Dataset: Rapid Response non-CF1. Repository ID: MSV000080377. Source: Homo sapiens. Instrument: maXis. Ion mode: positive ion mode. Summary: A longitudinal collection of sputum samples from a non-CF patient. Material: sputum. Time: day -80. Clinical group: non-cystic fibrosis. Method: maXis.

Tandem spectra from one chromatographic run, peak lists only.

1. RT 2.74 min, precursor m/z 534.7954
155.079 100
252.135 82
127.085 42
380.222 40
253.139 27
457.759 26
244.126 23
409.225 22
349.193 20
477.275 19
195.113 19
126.050 18
360.712 18
128.084 18
380.041 18
312.172 17
351.003 17
142.093 17
232.089 17
245.114 16
105.067 15
283.174 15

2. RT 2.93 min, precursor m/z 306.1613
110.070 100
83.060 76
306.157 69
231.126 61
103.054 58
249.132 58
250.121 58
215.136 56
241.028 54
77.040 50
123.066 48
244.808 47
254.098 47
120.080 45
156.080 43
207.047 43
215.055 42
195.044 41
213.100 40
129.103 37
217.085 33
107.053 33

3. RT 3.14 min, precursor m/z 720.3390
350.117 100
371.228 70
372.098 61
720.335 26
373.105 24
372.229 16
133.083 14
352.108 11
174.053 10
374.243 10
182.031 10
226.126 10
171.878 8
265.162 8
500.248 8
177.113 8
705.101 8
301.118 8
106.061 8
354.806 8
355.079 8
628.360 8

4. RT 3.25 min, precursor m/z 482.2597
482.263 100
187.097 22
84.081 21
130.083 21
86.100 20
109.066 18
129.065 18
458.258 17
129.101 17
173.128 17
110.069 16
279.140 16
220.136 16
293.166 16
173.100 15
166.079 14
326.872 14
86.115 14
273.141 14
300.318 14
422.965 14
80.943 13

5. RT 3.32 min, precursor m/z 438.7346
437.234 100
116.067 13
424.126 8
85.083 8
266.178 8
324.053 8
355.086 8
211.143 8
102.059 7
318.097 7
226.122 7
299.195 7
342.181 7
120.080 7
229.172 7
334.076 7
203.135 7
216.050 7
434.207 7
273.877 6
245.125 6
421.224 6

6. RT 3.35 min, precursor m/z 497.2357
497.236 100
226.113 20
382.183 17
262.838 16
213.881 16
252.895 16
120.078 15
336.979 15
329.006 14
231.115 14
385.201 14
270.921 14
255.110 14
189.082 13
302.952 13
431.317 13
191.116 13
223.152 13
239.155 13
387.232 13
466.229 13
189.958 12

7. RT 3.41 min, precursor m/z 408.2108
188.070 100
146.059 47
159.090 39
205.099 24
353.196 23
115.082 22
189.073 20
401.722 20
235.120 19
226.119 19
101.067 16
142.067 15
212.097 15
255.106 13
355.160 13
245.135 13
129.063 13
367.194 13
155.120 12
353.687 12
143.071 11
272.126 11

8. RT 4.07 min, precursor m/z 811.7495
228.170 100
229.157 30
211.143 29
229.165 19
279.131 18
286.172 16
374.240 12
234.104 11
287.177 11
670.801 11
400.273 11
434.693 11
592.255 11
806.546 10
193.863 10
412.859 10
470.997 10
200.101 10
242.116 10
565.294 10
156.075 9
699.233 9

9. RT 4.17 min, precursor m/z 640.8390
263.138 100
634.835 22
323.167 20
585.314 20
386.206 20
169.106 20
455.883 18
291.116 18
332.971 17
586.325 17
262.794 17
589.279 16
146.063 15
187.144 15
319.155 15
198.124 15
110.069 14
564.940 14
212.138 14
567.040 14
213.144 14
128.103 13

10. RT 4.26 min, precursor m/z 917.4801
616.325 100
615.821 71
116.072 70
218.080 68
896.882 67
614.832 66
613.205 65
259.046 62
879.772 61
200.073 60
234.133 59
568.161 59
582.302 59
173.087 58
168.032 57
430.269 57
197.118 56
615.318 56
193.086 56
606.820 54
665.744 53
160.094 52

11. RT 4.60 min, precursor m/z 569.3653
229.156 100
229.115 45
201.121 25
441.317 20
242.151 20
342.198 20
230.120 16
129.099 14
569.366 14
230.156 14
440.316 14
455.318 13
355.236 12
256.160 11
297.182 10
555.376 10
556.387 10
454.299 10
469.327 10
456.320 9
328.227 9
356.235 9

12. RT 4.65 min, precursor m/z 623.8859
187.142 100
215.139 51
230.119 21
188.147 18
622.034 18
227.179 16
302.175 16
143.118 15
339.161 13
157.093 13
171.110 12
284.201 12
216.146 11
389.207 11
116.069 10
570.340 10
491.999 10
590.360 9
256.170 9
482.292 9
126.094 9
226.154 9

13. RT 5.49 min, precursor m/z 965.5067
365.276 100
965.509 61
243.027 17
447.720 17
169.145 16
240.230 16
201.120 16
129.099 14
193.103 14
155.078 14
368.851 14
366.276 13
199.141 13
325.042 13
98.984 13
313.224 13
320.158 13
566.859 13
365.333 12
799.454 12
245.204 12
381.253 12

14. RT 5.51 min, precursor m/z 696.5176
365.275 100
366.284 15
348.654 14
173.082 12
240.226 12
587.095 12
254.162 11
381.229 11
263.217 11
417.212 11
495.033 11
477.022 10
476.193 10
307.273 10
360.158 10
367.274 10
639.839 10
429.717 9
576.255 9
666.930 9
292.233 9
503.031 9

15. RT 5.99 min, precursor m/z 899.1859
229.153 100
456.750 17
608.724 17
342.229 16
572.320 15
700.411 15
159.913 14
230.164 14
275.941 14
586.326 14
329.710 14
698.426 13
136.073 13
247.125 13
366.193 13
485.346 12
652.410 12
676.953 12
827.456 12
118.914 12
366.977 12
162.044 11

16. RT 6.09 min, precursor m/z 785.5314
268.264 100
371.327 50
269.266 20
372.330 14

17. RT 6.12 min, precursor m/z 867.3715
453.167 100
454.171 30
455.168 11

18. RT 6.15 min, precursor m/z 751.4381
437.192 100
438.198 34
439.198 11
337.233 9
268.262 8
335.232 7
166.162 6
336.245 6
245.279 6
350.911 6
383.853 6
84.041 5
336.094 5
523.103 5
231.109 5
120.076 5
379.136 5
407.143 5
393.310 5
416.202 5
672.399 5
203.099 5

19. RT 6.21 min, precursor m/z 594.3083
311.125 100
142.936 20
312.133 12
290.143 12
178.120 12
437.187 11
289.136 10
122.867 10
285.190 9
153.106 9
169.111 9
179.089 9
309.205 9
329.129 9
256.863 8
302.271 8
119.107 8
122.957 8
176.963 7
292.899 7
444.194 7
397.082 7

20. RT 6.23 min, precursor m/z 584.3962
284.188 100
289.149 25
285.189 21
167.093 15
533.304 13
135.080 13
301.213 12
166.156 12
288.912 11
120.951 11
286.030 9
341.129 9
119.083 9
154.925 9
375.040 8
434.175 7
437.137 7
274.124 7
359.144 7
463.110 6
287.191 6
336.174 6

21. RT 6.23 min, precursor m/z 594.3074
311.127 100
142.939 20
289.144 12
312.132 12
345.200 9
101.024 8
133.105 7
177.050 7
337.284 7
199.149 7
313.118 7
291.153 7
213.121 6
290.155 6
592.468 6
278.937 6
415.229 6
338.280 6
405.248 6
178.118 6
329.140 5
256.866 5

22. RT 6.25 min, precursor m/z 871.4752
289.145 100
284.187 66
588.286 53
306.170 52
301.213 43
555.307 27
307.174 27
290.148 25
311.126 24
577.280 21
611.254 21
341.131 20
572.334 20
589.295 19
556.293 18
286.190 17
420.100 17
291.153 17
308.210 16
330.161 15
79.069 14
340.283 14

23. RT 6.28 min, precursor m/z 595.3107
311.126 100
142.939 22
312.128 18
329.137 15
178.121 12
338.269 9
290.145 9
253.016 8
178.150 8
425.159 7
213.271 7
149.130 6
177.160 6
216.100 6
337.280 6
165.164 6
314.122 6
339.275 6
109.105 6
310.885 6
274.885 6
313.127 6

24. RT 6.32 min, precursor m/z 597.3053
311.126 100
337.274 46
313.124 19
312.127 18
338.277 16
114.082 14
142.937 13
135.115 13
119.085 11
311.182 11
95.081 10
219.173 10
143.935 9
132.070 9
329.142 9
203.116 8
155.014 8
311.029 8
362.080 8
91.050 8
160.927 8
335.074 8

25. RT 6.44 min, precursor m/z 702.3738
184.073 100
702.377 98
539.318 38
540.324 16
148.132 12
245.232 12
679.908 11
130.067 11
110.065 10
274.882 10
356.290 10
185.093 9
558.311 9
327.142 9
353.070 9
355.285 9
372.181 9
86.095 8
154.077 8
381.147 8
245.135 8
311.260 8

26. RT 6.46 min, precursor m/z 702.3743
184.073 100
702.373 60
437.200 17
185.077 14
339.244 13
87.040 13
313.189 12
407.199 11
262.088 11
181.016 10
393.259 10
101.065 10
443.185 10
225.122 10
282.277 10
375.002 10
503.298 10
185.048 10
211.045 10
227.062 10
105.106 10
312.250 10

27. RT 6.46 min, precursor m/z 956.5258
542.325 100
483.250 31
184.070 18
478.289 18
404.244 17
146.987 17
520.335 15
521.351 13
566.331 13
120.061 12
110.069 12
417.278 12
543.322 12
104.105 12
542.414 12
311.124 11
232.132 11
744.448 11
543.252 11
86.097 10
542.738 10
159.099 10

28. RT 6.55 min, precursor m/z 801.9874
542.321 100
104.107 38
543.320 19
483.240 14
520.334 11
799.485 10
484.267 9
652.207 8
577.291 7
572.111 7
97.854 7
523.589 7
299.086 7
371.135 7
483.334 7
539.312 6
510.477 6
781.003 6
105.106 6
673.714 6
461.209 6
626.658 6

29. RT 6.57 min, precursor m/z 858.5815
542.321 100
543.331 35
483.251 33
104.104 15
120.083 14
369.666 14
173.136 14
184.073 13
236.095 12
136.073 11
771.168 11
319.127 11
105.055 10
562.122 10
322.206 10
463.208 10
418.155 10
544.330 10
373.217 9
425.274 9
656.218 9
479.160 9

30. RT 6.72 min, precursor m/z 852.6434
296.296 100
399.358 95
518.326 72
400.359 28
104.105 22
459.244 20
117.092 19
298.296 17
297.298 16
808.003 16
421.344 14
176.137 12
519.321 12
313.270 12
400.405 12
184.071 11
175.129 10
318.318 10
342.174 10
324.132 10
266.922 9
186.117 9

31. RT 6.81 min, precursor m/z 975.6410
522.351 100
496.339 82
184.070 66
518.321 44
544.334 42
519.331 40
497.344 34
523.362 29
104.103 21
459.251 20
185.070 17
524.354 17
654.325 12
520.854 12
104.124 12
402.830 11
545.337 11
286.252 10
423.349 10
496.423 10
459.352 10
655.260 10

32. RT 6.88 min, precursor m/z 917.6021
480.308 100
482.360 60
438.299 59
339.288 37
482.263 34
462.295 26
483.361 22
544.338 22
481.309 18
104.108 13
439.302 12
546.352 12
419.256 11
420.290 10
266.288 10
464.309 9
503.285 9
485.270 9
313.277 8
420.260 8
340.296 8
284.293 8

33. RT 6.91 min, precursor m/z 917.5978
480.308 100
482.360 91
438.295 73
544.334 65
481.312 37
339.291 35
483.361 34
522.355 30
104.103 28
483.257 28
482.263 27
308.295 25
479.215 22
313.271 21
545.339 21
340.300 17
481.354 17
242.141 16
420.293 15
118.141 15
439.296 14
286.801 14

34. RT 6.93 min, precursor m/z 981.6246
544.336 100
545.340 24
104.103 22
485.263 8
522.350 8
539.309 7
486.269 5
546.339 5
544.250 4
86.095 4
502.326 4

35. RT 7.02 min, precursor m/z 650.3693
339.158 100
340.161 20
142.938 14
339.214 8
357.157 8
341.149 8
311.232 7
546.356 6
319.174 6
161.109 6
380.193 6
317.175 6
120.957 5
337.184 5
326.240 5
201.087 5
263.239 5
414.917 5
574.571 5
302.209 5
165.087 5
358.161 5

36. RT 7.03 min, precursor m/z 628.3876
317.175 100
120.954 31
319.174 24
579.059 18
339.156 17
126.052 16
318.178 15
267.065 15
97.065 14
359.174 13
197.045 13
625.389 13
181.096 13
317.219 13
185.088 12
110.094 12
478.443 12
227.146 12
314.220 12
534.342 11
537.817 11
213.103 11

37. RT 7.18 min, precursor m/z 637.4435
317.208 100
343.224 29
318.210 23
344.226 5
341.208 5
365.134 5
325.212 4
173.134 4
262.871 4

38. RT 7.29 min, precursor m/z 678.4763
184.072 100
291.234 36
185.075 27
292.236 24
247.202 21
89.055 17
678.483 17
301.152 16
675.539 15
317.255 15
177.111 14
365.206 14
538.509 13
661.453 13
536.504 13
273.225 12
176.108 12
175.091 12
211.123 12
487.156 12
134.087 11
145.063 11

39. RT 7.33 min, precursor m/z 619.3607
341.210 100
342.211 28
301.139 14
343.216 4

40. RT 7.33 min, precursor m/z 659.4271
341.207 100
342.215 20
184.067 11
478.225 10
343.226 9
607.395 9
177.122 8
487.275 8
232.816 8
386.181 8
319.205 7
247.199 7
398.267 7
186.101 7
388.286 7
495.245 7
81.067 6
562.315 6
345.255 6
320.223 6
465.286 6
520.255 6

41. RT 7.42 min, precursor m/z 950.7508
524.372 100
525.369 35
546.348 17
427.389 15
449.369 11
324.325 10
104.107 9
184.073 9
428.389 9
326.333 8
520.328 8
526.375 6
204.086 6
522.116 6
83.031 5
820.465 5
507.355 5
614.278 5
950.749 5
269.275 5
325.327 5
682.233 5

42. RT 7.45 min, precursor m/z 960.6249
524.370 100
546.353 71
525.371 40
449.372 30
341.306 25
184.069 16
547.350 14
104.104 13
106.050 12
487.283 11
527.304 11
324.329 11
506.348 11
766.218 11
105.106 10
466.817 10
170.198 10
364.285 9
481.722 9
194.996 9
526.383 9
699.511 9

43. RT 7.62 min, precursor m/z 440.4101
340.319 100
283.263 67
300.289 38
341.323 22
440.409 19
284.265 18
169.025 16
313.273 16
112.997 15
124.122 15
160.114 14
191.182 14
367.338 14
184.172 14
184.070 13
314.290 13
341.887 13
162.132 12
220.874 12
284.310 12
285.275 12
437.320 12

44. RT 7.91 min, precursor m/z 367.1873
324.324 100
198.801 20
197.154 17
217.126 15
203.107 15
319.233 14
121.098 14
321.268 14
95.079 13
321.300 13
142.938 12
111.039 12
193.127 11
124.040 11
215.837 10
340.316 10
194.084 9
206.110 9
325.329 9
336.217 9
340.829 9
247.115 8

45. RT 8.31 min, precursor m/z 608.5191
353.266 100
278.243 28
339.289 15
184.073 15
354.266 15
313.277 14
422.434 12
80.970 12
277.216 12
355.214 11
211.045 11
234.223 10
351.185 9
525.237 9
283.257 9
563.283 9
82.915 9
166.213 8
191.179 8
423.233 8
232.072 8
233.178 8

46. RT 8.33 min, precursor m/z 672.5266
184.073 100
260.219 15
133.102 13
234.138 12
279.266 12
133.079 11
175.994 11
311.170 11
135.087 11
239.156 10
613.590 10
85.094 10
184.113 10
321.212 10
602.639 10
185.069 10
234.013 10
537.361 10
265.268 10
237.073 10
285.281 10
489.243 10

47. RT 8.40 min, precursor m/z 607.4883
353.265 100
277.214 33
354.267 18
278.215 18
184.074 14
605.549 12
299.152 11
429.269 10
98.986 10
150.055 9
304.702 9
309.232 9
298.166 9
95.089 8
117.089 8
267.088 8
350.260 8
426.411 8
108.006 8
249.217 8
279.189 8
233.132 7

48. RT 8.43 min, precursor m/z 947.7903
617.513 100
618.514 54
353.267 12
354.272 9
619.519 7
231.097 6
607.388 6
617.454 6
283.842 6
179.144 6
421.214 6
617.168 5
157.122 5
482.255 5
476.290 5
621.360 5
629.159 5
667.480 5
312.806 5
520.365 5
602.604 5
629.557 5

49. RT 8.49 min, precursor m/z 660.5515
379.281 100
304.260 40
282.280 34
267.123 30
323.185 26
380.285 22
528.298 15
324.185 14
305.268 14
415.173 13
384.197 13
155.009 12
123.117 12
184.074 11
247.236 11
527.305 10
268.133 9
97.105 8
140.114 8
130.054 8
169.130 8
97.059 7

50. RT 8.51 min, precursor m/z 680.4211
680.423 100
184.072 34
353.272 14
301.180 8
399.224 6
349.208 6
343.157 5
603.322 5
209.077 5
401.238 5
608.391 5
287.138 4
219.181 4
267.122 4
551.328 4
418.179 4
534.954 4
140.072 4
538.502 4
351.243 4
500.871 4
530.300 4

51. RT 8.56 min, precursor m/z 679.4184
679.418 100
184.073 15
325.212 10
326.211 4
379.283 3
321.237 3
353.260 2
185.075 2
471.229 2
267.122 2
456.414 2
352.298 2
495.269 2
417.193 1
539.517 1
185.960 1
551.330 1
401.227 1
416.178 1
107.045 1
159.182 1
262.056 1

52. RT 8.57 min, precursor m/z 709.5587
379.282 100
380.285 38
353.266 37
184.072 16
354.266 8
379.344 7
353.317 6
381.285 5

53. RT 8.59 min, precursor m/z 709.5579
379.285 100
353.265 50
380.287 32
184.072 32
178.121 19
354.273 12
351.183 10
381.290 9
382.324 8
91.054 8
258.129 7
457.196 7
566.546 7
351.274 7
217.103 7
523.085 7
360.279 7
498.329 7
84.935 7
324.179 7
379.883 7
706.563 7

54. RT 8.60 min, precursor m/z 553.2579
553.257 100
419.181 18
119.082 15
448.028 13
470.071 13
205.121 12
311.292 12
551.405 12
177.162 12
113.139 12
268.972 12
279.084 12
265.123 11
80.943 11
126.026 11
223.147 11
358.214 11
120.090 11
185.067 11
205.093 11
142.995 10
322.196 10

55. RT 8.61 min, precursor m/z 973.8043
617.512 100
618.514 69
379.279 37
380.296 12
376.321 10
337.170 10
497.258 10
101.046 9
525.283 9
140.067 8
613.634 8
618.218 8
89.055 8
443.357 8
502.287 8
174.064 8
319.113 8
615.182 8
618.623 8
598.197 7
378.158 7
520.370 7

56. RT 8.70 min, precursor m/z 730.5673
184.072 100
339.288 15
185.070 12
421.259 7
133.085 7
135.126 5
340.293 5
142.050 5
341.211 5
89.060 4
98.980 4
591.580 4
142.166 4

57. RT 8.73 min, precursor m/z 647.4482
335.220 100
336.222 42
644.530 23
647.448 19
339.264 17
335.260 16
380.224 16
320.335 15
441.291 14
175.038 14
282.087 14
511.375 13
557.133 13
467.312 13
330.133 13
281.039 12
196.064 12
273.105 12
645.535 12
213.158 12
567.370 12
223.099 11

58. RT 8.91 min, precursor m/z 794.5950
184.072 100
605.548 56
606.555 27
607.566 18
146.981 15
250.178 14
362.298 14
185.075 11
737.545 10
603.547 10
222.191 9
339.288 9
625.579 9
267.188 9
266.166 9
605.683 9
450.231 8
186.071 8
408.296 8
88.041 8
614.528 8
755.498 8

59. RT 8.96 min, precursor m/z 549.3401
549.340 100
437.215 36
377.192 28
225.072 26
489.322 20
491.330 14
438.240 11
161.063 11
125.068 10
314.298 10
239.132 10
378.188 9
255.120 9
197.080 9
300.177 9
95.083 9
419.208 9
265.066 8
165.092 8
359.902 8
211.068 8
226.076 8

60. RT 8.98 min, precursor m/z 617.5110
617.513 100
358.169 15
232.068 15
615.406 14
163.144 13
257.102 13
119.092 12
614.609 12
107.086 12
120.044 12
301.211 12
615.582 12
231.127 12
254.098 12
234.138 11
328.967 11
505.383 11
295.135 11
355.285 11
225.084 11
391.289 11
425.270 11

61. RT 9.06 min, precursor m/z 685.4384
184.072 100
685.441 93
327.227 26
617.513 26
381.299 20
468.310 18
339.283 17
318.172 16
262.259 16
308.217 16
353.283 15
317.220 15
338.288 14
150.136 14
256.280 13
682.494 13
328.220 13
529.365 13
492.384 13
163.111 12
201.084 12
411.241 12

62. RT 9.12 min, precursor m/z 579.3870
579.387 100
184.073 36
577.519 31
577.398 27
521.409 26
284.253 21
151.150 17
217.127 17
214.103 15
302.960 15
337.275 15
289.102 15
123.114 14
497.363 14
264.269 14
319.291 14
267.127 14
291.140 14
522.354 14
327.229 14
522.386 14
276.074 13

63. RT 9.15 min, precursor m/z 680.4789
184.072 100
551.329 77
607.389 52
663.461 35
664.454 28
677.468 19
495.268 18
439.211 18
523.354 16
261.186 15
330.394 14
374.218 14
225.162 14
552.338 14
277.234 13
677.409 13
349.238 12
267.156 12
608.394 12
252.893 12
468.336 12
279.908 12
